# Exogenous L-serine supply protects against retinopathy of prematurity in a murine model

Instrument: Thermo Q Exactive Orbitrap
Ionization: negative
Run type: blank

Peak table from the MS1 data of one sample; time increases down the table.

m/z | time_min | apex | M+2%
538.7177 | 16.66 | 1.8e4 | -
143.9142 | 16.66 | 1.7e4 | -
274.9527 | 16.66 | 1.7e4 | -
146.9196 | 16.66 | 1.6e4 | -
338.8157 | 16.66 | 1.4e4 | -
538.7283 | 16.66 | 1.4e4 | -
498.8192 | 16.66 | 1.4e4 | -
740.6703 | 16.66 | 1.3e4 | -
516.7457 | 16.66 | 1.3e4 | -
762.6520 | 16.66 | 1.2e4 | -
280.8468 | 16.66 | 1.2e4 | -
78.3832 | 16.66 | 1.2e4 | -
560.7001 | 16.66 | 1.1e4 | -
400.8711 | 16.66 | 1.1e4 | -
69.9160 | 16.66 | 1.1e4 | -
248.0789 | 16.66 | 1.0e4 | -
480.7929 | 16.66 | 1.0e4 | -
296.8528 | 16.66 | 9.7e3 | -
454.8119 | 16.66 | 9.7e3 | -
293.1784 | 16.66 | 9.5e3 | -
84.6935 | 16.66 | 9.4e3 | -
100.6789 | 16.66 | 9.4e3 | -
406.8817 | 16.66 | 9.4e3 | -
353.2145 | 16.66 | 9.2e3 | -
78.3523 | 16.66 | 8.5e3 | -
96.9414 | 16.66 | 8.1e3 | -
718.6890 | 16.66 | 8.1e3 | -
295.8549 | 16.66 | 7.8e3 | -
326.8360 | 16.66 | 7.5e3 | -
133.9982 | 16.66 | 7.5e3 | -
279.6647 | 16.66 | 7.2e3 | -
388.8709 | 16.66 | 6.7e3 | -
161.0819 | 16.66 | 6.5e3 | -
629.2326 | 16.66 | 6.0e3 | -
98.9631 | 16.66 | 5.9e3 | -
906.1005 | 16.66 | 5.6e3 | -
226.5274 | 16.66 | 5.3e3 | -
396.7964 | 16.66 | 5.3e3 | -
290.8415 | 16.68 | 1.8e4 | -
95.9748 | 16.68 | 1.4e4 | -
338.8498 | 16.68 | 1.4e4 | -
116.0241 | 16.68 | 1.3e4 | -
183.0101 | 16.68 | 1.3e4 | -
294.8482 | 16.68 | 1.2e4 | -
160.9283 | 16.68 | 1.1e4 | -
201.0768 | 16.68 | 1.0e4 | -
108.0383 | 16.68 | 9.6e3 | -
462.2981 | 16.68 | 9.1e3 | -
79.9561 | 16.68 | 9.0e3 | -
224.8972 | 16.68 | 9.0e3 | -
89.0133 | 16.68 | 8.7e3 | -
115.5757 | 16.68 | 8.6e3 | -
225.0882 | 16.68 | 8.4e3 | -
424.7862 | 16.68 | 8.2e3 | -
157.3108 | 16.68 | 7.6e3 | -
276.8422 | 16.68 | 7.4e3 | -
149.0078 | 16.68 | 7.4e3 | -
158.0458 | 16.68 | 7.4e3 | -
222.8951 | 16.68 | 7.1e3 | -
228.0881 | 16.68 | 7.0e3 | -
827.8382 | 16.68 | 6.5e3 | -
360.8129 | 16.68 | 6.5e3 | -
211.0725 | 16.68 | 6.3e3 | -
173.0820 | 16.68 | 6.2e3 | -
366.8286 | 16.68 | 5.8e3 | -
95.9842 | 16.68 | 5.3e3 | -
196.8936 | 16.70 | 1.5e4 | -
115.0023 | 16.70 | 1.3e4 | -
323.1676 | 16.70 | 1.2e4 | -
237.9067 | 16.70 | 1.1e4 | -
337.1832 | 16.70 | 9.1e3 | -
278.8446 | 16.70 | 8.8e3 | -
88.4887 | 16.70 | 7.5e3 | -
337.9048 | 16.70 | 7.3e3 | -
69.8903 | 16.70 | 5.9e3 | -
116.9815 | 16.70 | 5.4e3 | -
78.3524 | 16.70 | 5.4e3 | -
82.9529 | 16.72 | 2.5e4 | -
262.8768 | 16.72 | 1.5e4 | -
78.3833 | 16.72 | 1.2e4 | -
374.8147 | 16.72 | 9.4e3 | -
316.8302 | 16.72 | 8.6e3 | -
432.7686 | 16.72 | 8.6e3 | -
75.0075 | 16.72 | 8.4e3 | -
456.8197 | 16.75 | 2.8e4 | -
338.8863 | 16.75 | 1.9e4 | -
177.9018 | 16.75 | 1.6e4 | -
399.7954 | 16.75 | 1.4e4 | -
314.8790 | 16.75 | 1.3e4 | -
421.7774 | 16.75 | 1.0e4 | -
209.0290 | 16.75 | 8.7e3 | -
274.8899 | 16.75 | 8.2e3 | -
220.8799 | 16.75 | 7.2e3 | -
307.8438 | 16.75 | 7.1e3 | -
173.0078 | 16.75 | 7.1e3 | -
109.9407 | 16.75 | 6.8e3 | -
440.7552 | 16.75 | 6.4e3 | -
236.9094 | 16.77 | 1.9e4 | -
566.7176 | 16.77 | 1.3e4 | -
472.7934 | 16.77 | 1.2e4 | -
331.9001 | 16.77 | 1.1e4 | -
101.0595 | 16.77 | 1.1e4 | -
356.8968 | 16.77 | 1.1e4 | -
406.9011 | 16.77 | 1.1e4 | -
265.8715 | 16.77 | 1.0e4 | -
168.0805 | 16.77 | 1.0e4 | -
254.8806 | 16.77 | 9.4e3 | -
198.9820 | 16.77 | 9.3e3 | -
78.3823 | 16.77 | 9.2e3 | -
69.9158 | 16.77 | 9.1e3 | -
416.8638 | 16.77 | 8.9e3 | -
394.8076 | 16.77 | 8.8e3 | -
588.6992 | 16.77 | 8.7e3 | -
118.9973 | 16.77 | 8.6e3 | -
194.9452 | 16.77 | 7.5e3 | -
369.8370 | 16.77 | 6.4e3 | -
416.7981 | 16.77 | 6.2e3 | -
163.1115 | 16.77 | 6.2e3 | -
487.1292 | 16.77 | 5.5e3 | -
82.0398 | 16.79 | 2.0e4 | -
254.9199 | 16.79 | 1.3e4 | -
68.0129 | 16.79 | 1.3e4 | -
176.9347 | 16.79 | 1.0e4 | -
314.8869 | 16.79 | 9.1e3 | -
86.0235 | 16.79 | 8.9e3 | -
604.6736 | 16.79 | 8.5e3 | -
295.1362 | 16.79 | 7.9e3 | -
134.0709 | 16.79 | 7.1e3 | -
332.8971 | 16.79 | 7.0e3 | -
278.9195 | 16.79 | 6.1e3 | -
254.9123 | 16.81 | 2.3e4 | -
176.9425 | 16.81 | 1.5e4 | -
258.9200 | 16.81 | 1.3e4 | -
195.9124 | 16.81 | 9.2e3 | -
176.9498 | 16.81 | 7.8e3 | -
235.9122 | 16.83 | 2.8e4 | -
253.9227 | 16.83 | 2.1e4 | -
270.9243 | 16.83 | 1.9e4 | -
348.9111 | 16.83 | 1.5e4 | -
313.8895 | 16.83 | 1.5e4 | -
207.0109 | 16.83 | 1.4e4 | -
156.9350 | 16.83 | 1.1e4 | -
246.9488 | 16.83 | 1.0e4 | -
84.9499 | 16.83 | 1.0e4 | -
260.9088 | 16.83 | 6.9e3 | -
426.8884 | 16.83 | 6.4e3 | -
92.0242 | 16.86 | 2.7e4 | -
118.0397 | 16.86 | 2.6e4 | -
94.9963 | 16.86 | 2.5e4 | -
175.9452 | 16.86 | 2.5e4 | -
159.0663 | 16.86 | 2.3e4 | -
175.0613 | 16.86 | 2.2e4 | -
294.8794 | 16.86 | 2.0e4 | -
149.0456 | 16.86 | 1.8e4 | -
335.9011 | 16.86 | 1.7e4 | -
187.0613 | 16.86 | 1.6e4 | -
161.0455 | 16.86 | 1.5e4 | -
95.0238 | 16.86 | 1.4e4 | -
121.0394 | 16.86 | 1.3e4 | -
135.0299 | 16.86 | 1.1e4 | -
146.0710 | 16.86 | 1.1e4 | -
201.0769 | 16.86 | 9.8e3 | -
173.0820 | 16.86 | 8.4e3 | -
133.0393 | 16.86 | 7.8e3 | -
388.8189 | 16.86 | 7.5e3 | -
97.0394 | 16.86 | 6.7e3 | -
106.0594 | 16.86 | 6.6e3 | -
158.0710 | 16.86 | 6.3e3 | -
353.9484 | 16.86 | 6.2e3 | -
527.1794 | 16.86 | 5.5e3 | -
396.8639 | 16.88 | 1.5e4 | -
414.8748 | 16.88 | 1.1e4 | -
258.9491 | 16.88 | 9.6e3 | -
390.8673 | 16.88 | 9.3e3 | -
128.0339 | 16.88 | 8.3e3 | -
214.0722 | 16.88 | 7.8e3 | -
348.9337 | 16.88 | 7.6e3 | -
270.9338 | 16.88 | 7.5e3 | -
276.8625 | 16.88 | 7.2e3 | -
345.1292 | 16.88 | 6.7e3 | -
471.1171 | 16.90 | 1.6e4 | -
474.8411 | 16.90 | 1.3e4 | -
408.8778 | 16.90 | 7.5e3 | -
372.8566 | 16.90 | 6.0e3 | -
245.0420 | 16.90 | 5.7e3 | -
146.0444 | 16.93 | 1.1e4 | -
351.8672 | 16.93 | 7.1e3 | -
109.9904 | 16.93 | 5.7e3 | -
100.6796 | 16.93 | 5.6e3 | -
108.0190 | 16.95 | 2.1e4 | -
196.0531 | 16.95 | 5.1e3 | -
189.0769 | 16.97 | 1.2e4 | -
198.0772 | 16.97 | 1.1e4 | -
173.0455 | 16.97 | 8.9e3 | -
161.0455 | 16.97 | 8.8e3 | -
255.8793 | 16.97 | 7.9e3 | -
577.1254 | 16.97 | 6.5e3 | -
890.2813 | 16.99 | 6.7e3 | -
205.0707 | 17.02 | 6.9e3 | -
285.7985 | 17.02 | 5.4e3 | -
